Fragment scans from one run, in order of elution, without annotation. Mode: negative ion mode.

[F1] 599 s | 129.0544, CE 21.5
VERY STRONG: [99.9244, 85.0278]
STRONG: [129.0539, 101.0227, 84.9834, 60.9315]

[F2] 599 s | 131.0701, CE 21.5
VERY STRONG: [113.9248]
STRONG: [99.9242, 87.0437, 131.0701]
MEDIUM: [85.0644, 113.0233, 59.0123, 66.9216]

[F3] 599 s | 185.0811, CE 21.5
VERY STRONG: [141.0910, 156.8935, 185.0810]
STRONG: [140.8987, 125.0960]
MEDIUM: [123.0796, 99.9245, 113.0600, 138.8892, 117.8770, 97.0649, 182.1241]

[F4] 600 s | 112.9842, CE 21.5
VERY STRONG: [68.9942]
MEDIUM: [112.9842]
WEAK: [59.0486, 70.9437]

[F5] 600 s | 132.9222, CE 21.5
VERY STRONG: [115.9193]
STRONG: [132.9221]
MEDIUM: [100.9321]
WEAK: [116.9195, 71.0819]

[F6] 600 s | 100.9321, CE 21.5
VERY STRONG: [100.9321]
WEAK: [83.9292]

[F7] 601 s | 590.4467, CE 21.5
VERY STRONG: [590.4459]
MEDIUM: [70.0689, 70.0732]
WEAK: [111.0173, 78.0907, 325.8357, 339.0809, 260.7881, 55.9603]

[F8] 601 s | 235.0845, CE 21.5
VERY STRONG: [146.9585, 145.0158, 90.9321, 71.0884, 71.0918]
STRONG: [71.0827, 202.9397, 176.0246, 89.9243, 102.9323, 178.0407, 230.2542]

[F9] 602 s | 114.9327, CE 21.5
VERY STRONG: [114.9327, 99.9243]
STRONG: [68.9942]
MEDIUM: [97.9299, 71.0832]
WEAK: [71.0486, 82.1186]

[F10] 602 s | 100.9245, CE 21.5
VERY STRONG: [100.9246]
WEAK: [83.9290]

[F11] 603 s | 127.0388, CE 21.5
VERY STRONG: [83.0486, 127.0386]
STRONG: [52.9819, 55.9291]

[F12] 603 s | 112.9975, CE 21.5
VERY STRONG: [68.9942]
WEAK: [59.0488]

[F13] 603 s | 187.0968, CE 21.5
VERY STRONG: [187.0968]
STRONG: [125.0958]
MEDIUM: [159.8930, 70.0855, 158.8922, 143.8977, 142.8970]
WEAK: [115.9195, 59.0123, 169.0859, 99.9243, 126.0996, 98.9253]

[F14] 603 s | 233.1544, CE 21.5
VERY STRONG: [233.1540]
WEAK: [159.0652, 83.0486, 219.2135, 188.9408, 154.9205, 121.1463]

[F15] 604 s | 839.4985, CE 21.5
VERY STRONG: [839.4982]
WEAK: [342.6962, 721.0987, 749.9354, 158.8812, 130.9367]

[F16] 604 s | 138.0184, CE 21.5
VERY STRONG: [138.0184]
MEDIUM: [108.0201, 70.9431, 70.9391, 111.0071]

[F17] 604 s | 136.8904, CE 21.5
VERY STRONG: [136.8904]
STRONG: [93.0332]
WEAK: [60.9472, 94.0282]

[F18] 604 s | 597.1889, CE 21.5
VERY STRONG: [158.9743]
STRONG: [115.9193, 112.9841, 100.9321]
MEDIUM: [175.0575, 432.5199, 281.1526]

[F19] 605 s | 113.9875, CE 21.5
VERY STRONG: [68.9942, 69.9976]
STRONG: [97.9298, 113.9876]
WEAK: [57.0331, 59.0487]

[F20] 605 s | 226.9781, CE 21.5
VERY STRONG: [112.9842]
MEDIUM: [68.9942, 183.1018, 183.1381]
WEAK: [60.9747, 78.9638, 197.0245, 102.1388]

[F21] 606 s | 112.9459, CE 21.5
VERY STRONG: [68.9942]
WEAK: [59.0487]

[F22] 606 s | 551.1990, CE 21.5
VERY STRONG: [112.9842]
MEDIUM: [68.9942, 354.3445]
WEAK: [353.3454, 491.7068, 491.0938, 270.8307, 410.7295, 393.0764, 386.8821, 331.8691, 52.9640]

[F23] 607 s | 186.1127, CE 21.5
VERY STRONG: [186.1126, 125.0959]
MEDIUM: [142.8969, 158.8917]
WEAK: [142.0943, 169.0862, 153.1492, 67.9696, 130.0808]

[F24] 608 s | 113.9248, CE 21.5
VERY STRONG: [68.9942, 113.9249, 69.9976]
MEDIUM: [97.9298]
WEAK: [59.0486, 51.9330]

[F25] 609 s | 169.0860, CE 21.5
VERY STRONG: [125.0958]
STRONG: [169.0860]
MEDIUM: [125.0593, 71.0486, 97.0643, 123.0803, 99.0163]
WEAK: [83.0484, 111.1245]

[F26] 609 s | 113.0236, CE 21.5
VERY STRONG: [68.9942]
WEAK: [59.0488]

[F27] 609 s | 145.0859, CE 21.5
VERY STRONG: [115.9193]
STRONG: [100.9321]
MEDIUM: [116.9194, 101.0594, 83.0488, 116.9273, 99.9244, 145.0856]
WEAK: [101.9323, 99.0801, 132.9215]

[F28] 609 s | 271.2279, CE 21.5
VERY STRONG: [271.2279]
WEAK: [59.0122]

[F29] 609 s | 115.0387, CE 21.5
VERY STRONG: [99.9243]
STRONG: [68.9942]
MEDIUM: [97.9298, 71.0902, 71.0862]
WEAK: [71.0935, 71.0487, 115.0383, 60.0597]

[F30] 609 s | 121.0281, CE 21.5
VERY STRONG: [121.0282]
MEDIUM: [94.0285]
WEAK: [66.0147]

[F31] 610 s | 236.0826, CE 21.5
VERY STRONG: [178.0401, 176.0244, 70.9769]
STRONG: [174.0085, 103.9186, 236.0841, 91.9300]
MEDIUM: [112.9841, 100.0670, 194.7754, 87.9238, 63.9067, 55.0813]

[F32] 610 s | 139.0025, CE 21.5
VERY STRONG: [139.0025, 111.0072]
STRONG: [95.9534, 63.0329]

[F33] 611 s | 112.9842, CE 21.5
VERY STRONG: [68.9942]
MEDIUM: [112.9842]
WEAK: [70.9433, 59.0487]

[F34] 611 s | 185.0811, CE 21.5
VERY STRONG: [141.0907, 185.0812, 156.8938]
STRONG: [140.8986, 125.0957]
MEDIUM: [123.0799, 97.0640, 67.0695]

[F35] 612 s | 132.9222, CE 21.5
VERY STRONG: [115.9193]
STRONG: [132.9221]
MEDIUM: [100.9322, 116.9195]
WEAK: [116.9271, 99.9244]

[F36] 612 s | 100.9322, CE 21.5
VERY STRONG: [100.9321]
WEAK: [87.1027]

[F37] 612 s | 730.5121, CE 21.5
VERY STRONG: [684.5073]
STRONG: [504.4421]
MEDIUM: [119.0333, 179.0549, 730.5115, 71.0123, 59.0123, 89.0231, 522.4547, 689.5378, 568.1368, 108.8610, 563.7966, 76.0580]

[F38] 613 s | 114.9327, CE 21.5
VERY STRONG: [114.9327, 99.9243]
STRONG: [68.9942]
MEDIUM: [97.9299, 71.0487]
WEAK: [58.9577, 59.0124]

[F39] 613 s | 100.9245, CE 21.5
VERY STRONG: [100.9246]
WEAK: [57.0332, 72.9603]

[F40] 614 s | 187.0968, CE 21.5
VERY STRONG: [187.0968]
STRONG: [125.0958]
MEDIUM: [70.0947, 159.8928, 158.8922, 142.8970, 143.8976]
WEAK: [126.0994, 169.0860, 59.0122, 125.0596, 143.1068, 141.1270, 129.0914]

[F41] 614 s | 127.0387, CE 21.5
VERY STRONG: [70.8913, 83.0486]
STRONG: [127.0385]

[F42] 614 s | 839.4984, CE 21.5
VERY STRONG: [839.4986]
MEDIUM: [70.0859]
WEAK: [61.9868, 620.7655, 112.9846, 230.9348]

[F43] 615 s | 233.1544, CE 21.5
VERY STRONG: [233.1540]
WEAK: [83.0485, 159.0652, 113.0272, 101.0075]

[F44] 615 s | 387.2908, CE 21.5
VERY STRONG: [387.2905]
MEDIUM: [71.0881, 71.0919]
WEAK: [124.8567, 314.2691]

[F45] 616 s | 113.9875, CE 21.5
VERY STRONG: [68.9942, 69.9976]
STRONG: [97.9301, 113.9874]
WEAK: [70.0284, 110.9358, 88.9957]

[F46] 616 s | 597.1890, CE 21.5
VERY STRONG: [158.9744]
STRONG: [115.9193, 71.0890, 112.9842, 100.9323]
MEDIUM: [71.0930, 85.9627, 192.8427, 333.2603]

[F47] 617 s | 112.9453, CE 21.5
VERY STRONG: [68.9942]
WEAK: [59.0488]

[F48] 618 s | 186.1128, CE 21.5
VERY STRONG: [186.1126, 125.0958]
MEDIUM: [158.8918, 142.8968]
WEAK: [142.0944, 117.0539]

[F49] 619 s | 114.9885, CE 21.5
VERY STRONG: [99.9243]
STRONG: [68.9942]
MEDIUM: [97.9301]
WEAK: [71.0486, 113.1433]

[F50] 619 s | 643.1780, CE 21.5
VERY STRONG: [158.9744, 115.9193]
STRONG: [100.9320, 71.0903]
MEDIUM: [71.0939, 140.0588, 550.0286, 170.9233, 145.8671, 112.9838, 403.3717, 182.9945, 392.6788, 71.0855]

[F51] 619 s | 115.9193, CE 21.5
VERY STRONG: [115.9193]
MEDIUM: [99.9243]

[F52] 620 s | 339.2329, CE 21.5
VERY STRONG: [339.2329]
WEAK: [163.1115]

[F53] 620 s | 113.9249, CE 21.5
VERY STRONG: [113.9249, 68.9942]
STRONG: [69.9976]
MEDIUM: [97.9296]
WEAK: [77.0096, 53.0112, 101.8804]

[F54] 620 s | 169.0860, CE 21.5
VERY STRONG: [125.0958]
STRONG: [169.0860]
MEDIUM: [71.0487, 125.0590, 97.0644]
WEAK: [83.0486, 134.8213, 123.0799, 106.0934]

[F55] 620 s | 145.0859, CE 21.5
VERY STRONG: [115.9193, 100.9322]
MEDIUM: [116.9194, 99.9244, 101.9324, 101.0591]
WEAK: [83.0490, 145.0860, 116.9272, 99.0797, 132.9224, 101.9387]

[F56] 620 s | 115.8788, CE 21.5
VERY STRONG: [99.9243]

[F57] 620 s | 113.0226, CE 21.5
VERY STRONG: [68.9942]
WEAK: [70.3821]

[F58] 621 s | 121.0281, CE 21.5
VERY STRONG: [121.0281]
MEDIUM: [94.0284]
WEAK: [71.9483]

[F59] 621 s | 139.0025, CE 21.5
VERY STRONG: [139.0029, 111.0070]
STRONG: [132.8764]

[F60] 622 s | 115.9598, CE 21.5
VERY STRONG: [99.9243]
STRONG: [69.2255]

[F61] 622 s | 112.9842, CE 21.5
VERY STRONG: [68.9942]
MEDIUM: [112.9842]
WEAK: [59.0487, 70.9415]

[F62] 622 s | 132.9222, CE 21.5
VERY STRONG: [115.9193]
STRONG: [132.9221]
MEDIUM: [100.9322, 116.9195]
WEAK: [71.0822]

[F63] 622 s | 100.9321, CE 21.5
VERY STRONG: [100.9321]
STRONG: [100.9246, 99.9243]
WEAK: [100.9636, 100.8979]

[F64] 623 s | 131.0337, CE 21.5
VERY STRONG: [113.9249]
STRONG: [87.0438, 99.9245, 131.0336, 85.0644]
MEDIUM: [98.9377, 113.0233, 69.0331]

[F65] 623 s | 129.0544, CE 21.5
VERY STRONG: [85.0281, 99.9242, 129.0544]
STRONG: [101.0230, 84.9374, 98.1110]

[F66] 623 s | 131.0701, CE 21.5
VERY STRONG: [113.9249]
STRONG: [87.0438, 99.9244, 131.0701, 85.0643]
MEDIUM: [99.9299, 78.9863, 69.0331, 56.9669, 59.0124]

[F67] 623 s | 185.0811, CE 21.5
VERY STRONG: [156.8938, 141.0910, 140.8986, 185.0814]
STRONG: [125.0961]
MEDIUM: [123.0800, 141.0542, 167.0697, 141.9030, 97.0645]

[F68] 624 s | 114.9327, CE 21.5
VERY STRONG: [114.9327, 99.9243]
MEDIUM: [68.9943, 97.9298, 71.0825]
WEAK: [92.9539, 60.0499, 71.0488, 50.0392, 112.0893]

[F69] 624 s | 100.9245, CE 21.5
VERY STRONG: [100.9246]
WEAK: [83.9292]

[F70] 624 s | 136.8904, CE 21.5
VERY STRONG: [136.8905]
MEDIUM: [93.0330]
WEAK: [94.0284, 88.0792, 70.9914]

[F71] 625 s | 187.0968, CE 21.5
VERY STRONG: [187.0968]
STRONG: [125.0959, 159.8927, 158.8919, 143.8978]
MEDIUM: [142.8967]
WEAK: [126.0991, 143.1065, 99.9239, 169.0860, 143.0696, 115.9192, 98.8583]

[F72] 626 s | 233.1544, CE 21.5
VERY STRONG: [233.1541]
WEAK: [159.0652, 228.7962, 143.1826, 107.1187]

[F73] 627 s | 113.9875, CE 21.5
VERY STRONG: [68.9942, 69.9975]
STRONG: [97.9298, 113.9876]
WEAK: [52.9946]

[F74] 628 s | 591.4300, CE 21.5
VERY STRONG: [257.2122]
STRONG: [591.4308]
MEDIUM: [333.2108]
WEAK: [257.1844, 499.1721, 387.0769]

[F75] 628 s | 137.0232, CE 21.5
VERY STRONG: [137.0230, 93.0331]
MEDIUM: [133.1024, 74.9588, 72.0793]

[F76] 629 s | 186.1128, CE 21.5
VERY STRONG: [186.1126, 125.0958]
STRONG: [158.8918, 142.8969]
MEDIUM: [142.0941]
WEAK: [169.0856, 139.8895, 171.0073, 140.8990, 103.0691]

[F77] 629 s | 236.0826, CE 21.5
VERY STRONG: [178.0398, 176.0242]
STRONG: [70.9125, 91.9298, 103.9186, 70.9083, 236.0835, 174.0079]
MEDIUM: [135.9926, 74.9612, 94.1199]

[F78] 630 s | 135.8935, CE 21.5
VERY STRONG: [135.8936]
STRONG: [71.0864]
MEDIUM: [71.0906, 93.0329, 71.0938]

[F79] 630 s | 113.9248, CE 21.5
VERY STRONG: [113.9249, 68.9942, 69.9976]
MEDIUM: [97.9299]
WEAK: [59.0488, 57.0328, 50.9784, 97.0187]

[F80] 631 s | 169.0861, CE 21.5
VERY STRONG: [125.0958]
STRONG: [169.0861]
MEDIUM: [71.0486, 125.0596, 97.0646, 83.0485, 55.0172, 141.0905]
WEAK: [123.0798, 119.0086]

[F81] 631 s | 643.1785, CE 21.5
VERY STRONG: [158.9744, 115.9193]
STRONG: [100.9320]
WEAK: [619.9072, 418.3100, 432.8531, 70.0064]

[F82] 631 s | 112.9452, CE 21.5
VERY STRONG: [68.9942]
WEAK: [59.0487]

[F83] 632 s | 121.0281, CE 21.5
VERY STRONG: [121.0281]
MEDIUM: [94.0285]
WEAK: [57.0272]

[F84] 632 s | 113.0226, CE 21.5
VERY STRONG: [68.9942]
WEAK: [59.0487, 70.6575]

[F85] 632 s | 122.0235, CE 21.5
VERY STRONG: [122.0234]
STRONG: [94.0284]
MEDIUM: [77.0676]

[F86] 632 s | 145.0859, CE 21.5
VERY STRONG: [115.9193, 100.9321]
MEDIUM: [116.9194, 101.9324, 69.9606, 99.9244, 101.0594]
WEAK: [116.9274, 83.0488, 145.0858, 69.9564, 99.0800]

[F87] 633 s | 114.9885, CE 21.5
VERY STRONG: [99.9243]
STRONG: [68.9942]
MEDIUM: [97.9298, 71.0857]
WEAK: [71.0898, 114.9887, 71.0932, 71.0487, 59.0124, 69.9976, 71.0123, 52.9895, 86.9450]

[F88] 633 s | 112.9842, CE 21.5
VERY STRONG: [68.9942]
MEDIUM: [112.9842]
WEAK: [59.0489, 70.9420]

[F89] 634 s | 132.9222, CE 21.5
VERY STRONG: [115.9193]
STRONG: [132.9222]
MEDIUM: [100.9322]
WEAK: [116.9196, 71.0826]

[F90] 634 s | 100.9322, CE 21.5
VERY STRONG: [100.9321]
STRONG: [99.9243, 100.9246]
WEAK: [101.0228, 100.8993, 100.9669]

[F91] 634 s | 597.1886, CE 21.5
VERY STRONG: [158.9744, 115.9194]
STRONG: [100.9322]
MEDIUM: [112.9843]
WEAK: [441.4671, 300.1977, 63.8982, 121.9937, 392.4710]

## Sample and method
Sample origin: Solanum lycopersicum
Acquired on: Thermo Q Exactive Plus Orbitrap
Extract: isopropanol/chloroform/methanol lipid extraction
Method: C30 reversed phase, negative mode
Strain: Moneymaker
Treatment: control (no waterlogging)
Material: roots
Dataset: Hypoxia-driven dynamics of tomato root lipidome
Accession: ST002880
